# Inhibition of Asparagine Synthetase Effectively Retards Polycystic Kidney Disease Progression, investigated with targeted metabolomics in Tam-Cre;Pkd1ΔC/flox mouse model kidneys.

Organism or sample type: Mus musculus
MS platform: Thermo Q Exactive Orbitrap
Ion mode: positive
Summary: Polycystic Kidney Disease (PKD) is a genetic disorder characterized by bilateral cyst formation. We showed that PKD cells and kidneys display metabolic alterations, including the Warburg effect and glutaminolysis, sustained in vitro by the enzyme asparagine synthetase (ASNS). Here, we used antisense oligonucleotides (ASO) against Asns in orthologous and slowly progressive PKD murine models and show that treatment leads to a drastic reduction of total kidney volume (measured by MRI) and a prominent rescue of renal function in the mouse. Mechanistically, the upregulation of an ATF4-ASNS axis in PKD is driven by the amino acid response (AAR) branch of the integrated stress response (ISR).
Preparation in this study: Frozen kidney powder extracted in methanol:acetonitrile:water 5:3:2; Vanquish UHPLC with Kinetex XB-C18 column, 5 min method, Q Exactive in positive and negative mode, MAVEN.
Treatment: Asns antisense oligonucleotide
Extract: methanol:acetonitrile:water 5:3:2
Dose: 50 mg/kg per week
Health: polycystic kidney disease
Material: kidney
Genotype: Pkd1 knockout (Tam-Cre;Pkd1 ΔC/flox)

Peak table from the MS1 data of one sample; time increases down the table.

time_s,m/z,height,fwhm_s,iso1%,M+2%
107,346.176,4.9e5,1,-,-
107,481.179,3.3e5,1,-,-
107,250.074,3.2e5,1,-,-
107,135.102,2.3e5,2,-,-
107,443.250,2.0e5,1,-,-
107,230.102,1.6e5,2,-,-
107,234.079,1.6e5,2,-,-
107,232.064,1.5e5,1,-,-
107,158.118,1.4e5,2,-,-
107,211.058,1.4e5,1,-,-
107,187.096,1.1e5,5,-,-
107,262.165,1.1e5,2,-,-
107,202.053,9.4e4,3,-,-
107,195.076,1.2e6,1,-,-
107,217.097,1.2e6,1,10,-
107,393.209,7.4e5,1,-,-
107,182.081,6.9e5,1,-,-
107,371.228,6.2e5,1,-,-
107,209.117,4.7e5,2,14,-
107,467.164,4.6e5,1,-,-
107,167.107,4.4e5,2,-,-
107,358.207,4.0e5,1,-,-
107,358.113,3.1e5,1,-,-
107,363.162,2.6e5,1,-,-
107,217.122,2.5e5,1,-,-
107,157.084,2.5e5,2,-,-
107,387.163,2.5e5,1,-,-
107,203.128,2.0e5,1,-,-
107,120.045,2.0e5,1,-,-
107,406.207,1.9e5,2,-,-
107,204.087,1.7e5,1,-,-
107,411.162,1.7e5,1,-,-
107,317.121,1.6e5,1,-,-
107,341.180,1.4e5,1,-,-
107,306.118,1.1e5,1,-,-
107,346.197,9.9e4,1,-,-
107,209.081,9.6e4,1,-,-
107,139.075,8.1e4,1,-,-
107,278.106,7.8e4,1,-,-
108,437.236,6.3e5,1,-,-
108,415.254,4.8e5,1,-,-
108,306.137,3.8e5,2,-,-
108,402.233,3.8e5,1,-,-
108,283.165,3.2e5,1,-,-
108,407.189,2.2e5,1,-,-
108,185.117,2.1e5,5,-,-
108,338.087,2.0e5,1,-,-
108,409.183,1.2e5,1,-,-
108,425.239,1.1e5,1,-,-
108,360.214,9.9e4,3,-,-
108,385.207,9.8e4,1,-,-
108,334.222,9.5e4,1,-,-
108,167.070,8.8e4,2,-,-
108,476.307,1.6e6,1,20,-
108,279.170,7.0e5,2,-,-
108,207.138,5.5e5,2,-,-
108,481.262,4.8e5,1,-,-
108,459.280,4.4e5,1,-,-
108,130.159,4.2e5,1,-,-
108,189.127,4.0e5,1,-,-
108,156.102,3.7e5,2,-,-
108,185.081,3.6e5,2,-,-
108,446.259,3.2e5,1,-,-
108,428.189,3.2e5,1,-,-
108,310.132,2.9e5,2,-,-
108,244.097,2.2e5,1,-,-
108,340.103,2.2e5,1,-,-
108,225.149,2.1e5,4,-,-
108,164.038,2.1e5,3,-,-
108,384.202,2.0e5,1,-,-
108,250.111,1.9e5,2,-,-
108,233.095,1.7e5,1,-,-
108,309.144,1.5e5,2,-,-
108,188.092,1.4e5,2,-,-
108,320.116,1.3e5,1,-,-
108,138.055,1.1e5,1,-,-
108,357.111,1.1e5,1,-,-
108,173.117,9.8e4,2,-,-
108,331.223,9.5e4,2,-,-
108,322.132,9.3e4,1,-,-
108,184.097,8.9e4,4,-,-
108,119.014,8.9e4,4,-,-
108,205.122,8.7e4,2,-,-
108,122.027,8.2e4,2,-,-
108,163.075,7.8e4,1,-,-
108,304.121,7.5e4,2,-,-
108,280.121,1.2e6,1,-,-
108,520.332,1.2e6,1,23,-
108,497.134,6.8e5,1,-,-
108,296.160,4.1e5,1,-,-
108,525.288,4.0e5,1,-,-
108,503.306,4.0e5,1,-,-
108,110.522,3.0e5,4,-,-
108,202.107,2.9e5,2,-,-
108,166.086,2.9e5,1,-,-
108,99.014,2.5e5,6,-,-
108,311.146,2.3e5,1,-,-
108,259.165,2.0e5,1,-,-
108,490.286,2.0e5,1,-,-
108,191.143,1.9e5,2,-,-
